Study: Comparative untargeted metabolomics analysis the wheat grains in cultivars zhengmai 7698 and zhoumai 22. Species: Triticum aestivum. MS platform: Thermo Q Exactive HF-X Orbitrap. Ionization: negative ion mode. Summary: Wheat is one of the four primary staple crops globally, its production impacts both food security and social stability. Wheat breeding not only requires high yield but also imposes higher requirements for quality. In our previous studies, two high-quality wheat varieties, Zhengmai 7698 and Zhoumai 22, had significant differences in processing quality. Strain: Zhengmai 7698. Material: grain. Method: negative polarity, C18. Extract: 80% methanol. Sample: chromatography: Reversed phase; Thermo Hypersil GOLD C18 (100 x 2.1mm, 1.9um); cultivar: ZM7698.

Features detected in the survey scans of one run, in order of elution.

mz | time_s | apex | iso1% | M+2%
264.991 | 426 | 2.3e6 | - | -
225.007 | 426 | 2.1e6 | - | -
396.243 | 426 | 3.2e6 | 20 | -
336.221 | 426 | 1.6e6 | - | -
164.926 | 426 | 1.5e6 | - | -
379.210 | 430 | 6.1e6 | 24 | -
345.168 | 430 | 1.1e6 | - | -
288.085 | 430 | 3.9e6 | 14 | -
277.181 | 430 | 2.2e6 | - | -
367.150 | 430 | 1.5e6 | - | -
299.163 | 430 | 1.4e6 | - | -
334.091 | 430 | 1.2e6 | - | -
325.238 | 430 | 1.0e6 | - | -
335.221 | 431 | 2.5e6 | - | -
356.073 | 431 | 2.1e6 | - | -
282.981 | 431 | 1.5e6 | - | -
585.189 | 431 | 1.1e6 | - | -
183.138 | 431 | 1.0e6 | - | -
449.214 | 432 | 3.0e6 | 25 | -
517.201 | 432 | 2.0e6 | - | -
287.223 | 432 | 1.8e6 | - | -
295.228 | 432 | 1.4e6 | - | -
241.181 | 432 | 1.2e6 | - | -
185.078 | 432 | 1.5e6 | - | -
277.145 | 433 | 2.4e6 | - | -
343.260 | 435 | 3.5e6 | 20 | -
365.270 | 435 | 4.7e6 | 22 | -
433.257 | 435 | 1.1e6 | - | -
596.321 | 436 | 2.6e6 | 31 | -
580.326 | 436 | 2.1e6 | 33 | -
247.170 | 438 | 3.1e6 | 15 | -
239.067 | 438 | 1.2e6 | - | -
487.307 | 439 | 2.5e6 | - | -
289.181 | 439 | 1.2e6 | - | -
356.244 | 439 | 1.5e6 | 23 | -
311.184 | 440 | 6.1e6 | 19 | -
271.192 | 440 | 3.5e6 | 14 | 9
379.171 | 440 | 2.1e6 | - | -
293.173 | 440 | 2.1e6 | - | -
447.159 | 440 | 1.3e6 | - | -
241.181 | 440 | 1.2e6 | - | -
347.259 | 440 | 1.3e6 | - | -
360.276 | 440 | 1.3e6 | - | -
215.165 | 442 | 1.9e6 | - | -
387.287 | 442 | 1.4e6 | 32 | 25
283.153 | 442 | 1.1e6 | - | -
447.312 | 442 | 1.1e6 | - | -
315.254 | 444 | 4.5e6 | 21 | -
383.242 | 444 | 1.1e6 | - | -
512.960 | 445 | 2.3e6 | - | -
257.212 | 445 | 1.4e6 | - | -
587.284 | 445 | 1.2e6 | - | -
468.970 | 446 | 5.3e6 | 10 | -
503.302 | 446 | 1.4e6 | 36 | -
304.914 | 447 | 1.9e6 | - | -
582.342 | 447 | 1.1e6 | - | -
311.184 | 448 | 6.3e6 | 15 | -
379.171 | 448 | 2.1e6 | 23 | -
447.159 | 448 | 1.4e6 | - | -
475.270 | 448 | 1.4e6 | 29 | -
373.045 | 449 | 2.2e6 | 33 | 18
291.197 | 450 | 6.1e6 | 19 | -
415.270 | 450 | 1.2e6 | 26 | -
429.187 | 452 | 3.1e6 | 21 | -
275.202 | 453 | 3.7e6 | 19 | -
497.175 | 453 | 2.1e6 | 22 | -
565.162 | 453 | 1.6e6 | 21 | -
235.170 | 453 | 1.5e6 | - | -
556.326 | 454 | 7.4e6 | 28 | 5
496.305 | 454 | 3.4e6 | 27 | -
624.314 | 454 | 1.3e6 | 24 | -
363.216 | 455 | 2.7e6 | 17 | -
256.192 | 457 | 2.0e6 | - | -
362.291 | 458 | 5.1e6 | 20 | -
337.200 | 458 | 2.0e6 | 21 | -
315.254 | 459 | 7.4e6 | 19 | -
358.260 | 459 | 2.3e6 | 22 | -
383.242 | 459 | 1.8e6 | 24 | -
215.165 | 459 | 1.4e6 | - | -
473.328 | 459 | 1.2e6 | 30 | -
175.959 | 460 | 1.6e6 | - | -
283.191 | 460 | 1.1e6 | - | -
149.009 | 462 | 6.8e6 | - | -
285.207 | 462 | 2.8e6 | 16 | -
307.189 | 462 | 1.9e6 | - | -
166.040 | 462 | 1.8e6 | - | -
373.045 | 464 | 1.1e6 | - | -
299.026 | 465 | 1.2e6 | - | -
361.200 | 467 | 6.9e6 | 18 | -
429.187 | 467 | 1.5e6 | 29 | -
497.175 | 467 | 1.3e6 | 25 | -
471.312 | 467 | 1.1e6 | 28 | -
397.138 | 467 | 3.5e6 | 21 | -
806.583 | 469 | 1.4e6 | - | -
381.265 | 470 | 4.5e6 | 21 | -
315.194 | 470 | 2.5e6 | - | -
295.192 | 470 | 2.4e6 | 19 | -
317.173 | 470 | 1.3e6 | - | -
379.210 | 470 | 5.5e6 | 19 | -
518.967 | 470 | 3.1e6 | 13 | -
447.198 | 470 | 1.8e6 | 20 | -
562.957 | 470 | 1.7e6 | - | -
475.343 | 470 | 1.3e6 | 38 | -
515.185 | 470 | 1.0e6 | - | -
311.223 | 471 | 3.9e6 | 19 | -
859.522 | 471 | 1.0e6 | - | -
857.519 | 472 | 6.6e6 | - | -
849.514 | 472 | 6.1e6 | 48 | 15
805.580 | 472 | 4.6e6 | - | -
635.166 | 472 | 2.6e6 | 26 | -
379.180 | 472 | 2.0e6 | 26 | -
317.210 | 472 | 1.9e6 | 18 | -
353.186 | 472 | 1.4e6 | - | -
839.128 | 472 | 1.1e6 | - | -
277.217 | 472 | 6.7e6 | 20 | -
499.190 | 472 | 6.6e6 | 25 | -
567.178 | 472 | 5.0e6 | 23 | -
703.153 | 472 | 1.8e6 | 30 | -
768.536 | 472 | 1.4e6 | - | -
771.141 | 472 | 1.2e6 | - | -
613.445 | 472 | 1.2e6 | - | -
276.160 | 473 | 1.7e6 | - | -
872.564 | 473 | 1.3e6 | - | -
321.204 | 473 | 1.3e6 | - | -
745.559 | 473 | 1.1e6 | - | -
299.223 | 473 | 2.4e6 | 22 | -
742.538 | 473 | 1.7e6 | - | -
339.215 | 474 | 8.1e6 | 18 | -
297.153 | 474 | 5.6e6 | 18 | -
553.285 | 474 | 2.4e6 | 29 | -
407.203 | 474 | 1.9e6 | - | -
199.133 | 474 | 1.3e6 | - | -
469.110 | 475 | 7.8e6 | 18 | -
537.098 | 475 | 6.3e6 | 20 | -
605.085 | 475 | 3.7e6 | 18 | -
395.105 | 475 | 3.5e6 | 15 | -
673.073 | 475 | 2.6e6 | 19 | -
741.061 | 475 | 1.7e6 | 18 | -
323.107 | 475 | 1.5e6 | - | -
531.081 | 475 | 1.3e6 | - | -
283.228 | 475 | 1.1e6 | - | -
599.069 | 475 | 1.1e6 | - | -
809.049 | 475 | 1.1e6 | - | -
475.191 | 475 | 1.1e6 | - | -
740.524 | 476 | 6.1e6 | 46 | -
802.561 | 476 | 5.9e6 | 44 | -
760.559 | 476 | 4.1e6 | 51 | -
858.521 | 476 | 3.3e6 | - | -
744.556 | 476 | 2.3e6 | - | -
463.093 | 476 | 1.6e6 | - | -
842.556 | 476 | 1.3e6 | 42 | -
925.507 | 476 | 1.0e6 | - | -
415.129 | 477 | 1.3e6 | - | -
205.159 | 477 | 1.1e6 | - | -
314.059 | 479 | 1.3e6 | - | -
483.312 | 479 | 1.3e6 | - | -
337.200 | 479 | 4.4e6 | 20 | -
279.164 | 479 | 2.4e6 | 15 | -
405.187 | 479 | 1.1e6 | - | -
721.366 | 481 | 3.5e6 | 39 | 13
675.360 | 481 | 2.4e6 | 35 | -
784.994 | 484 | 1.2e6 | - | -
401.192 | 484 | 1.1e6 | - | -
160.976 | 485 | 8.1e6 | - | -
333.205 | 485 | 5.9e6 | 19 | -
146.997 | 485 | 2.8e6 | - | -
439.285 | 485 | 2.1e6 | 36 | -
238.931 | 486 | 1.9e6 | - | -
220.146 | 488 | 1.9e6 | - | -
407.203 | 489 | 6.0e6 | 20 | -
475.190 | 489 | 4.1e6 | 18 | -
543.178 | 489 | 2.9e6 | 25 | -
353.231 | 489 | 2.8e6 | 18 | -
747.412 | 489 | 2.0e6 | 49 | 17
679.153 | 489 | 1.3e6 | - | -
611.165 | 489 | 1.7e6 | 24 | -
269.212 | 490 | 5.2e6 | 18 | -
337.200 | 490 | 1.8e6 | - | -
225.007 | 490 | 1.5e6 | - | -
789.354 | 491 | 1.7e6 | 42 | -
397.135 | 491 | 1.1e6 | - | -
721.366 | 492 | 7.4e6 | 36 | 11
675.360 | 492 | 6.2e6 | 36 | 8
391.260 | 492 | 1.7e6 | 24 | -
243.196 | 493 | 7.2e6 | 16 | -
311.184 | 493 | 3.8e6 | 21 | -
158.978 | 494 | 3.8e6 | - | -
286.247 | 494 | 1.5e6 | - | -
277.144 | 494 | 2.7e6 | 14 | -
345.132 | 494 | 1.2e6 | - | -
446.906 | 495 | 7.5e6 | 10 | -
514.893 | 495 | 6.9e6 | - | -
582.881 | 495 | 6.0e6 | - | -
422.336 | 496 | 3.1e6 | 17 | -
718.856 | 496 | 2.8e6 | - | -
647.329 | 496 | 1.4e6 | 41 | -
279.163 | 496 | 3.6e6 | 15 | -
339.254 | 496 | 1.6e6 | - | -
178.948 | 496 | 1.1e6 | - | -
568.964 | 497 | 1.5e6 | - | -
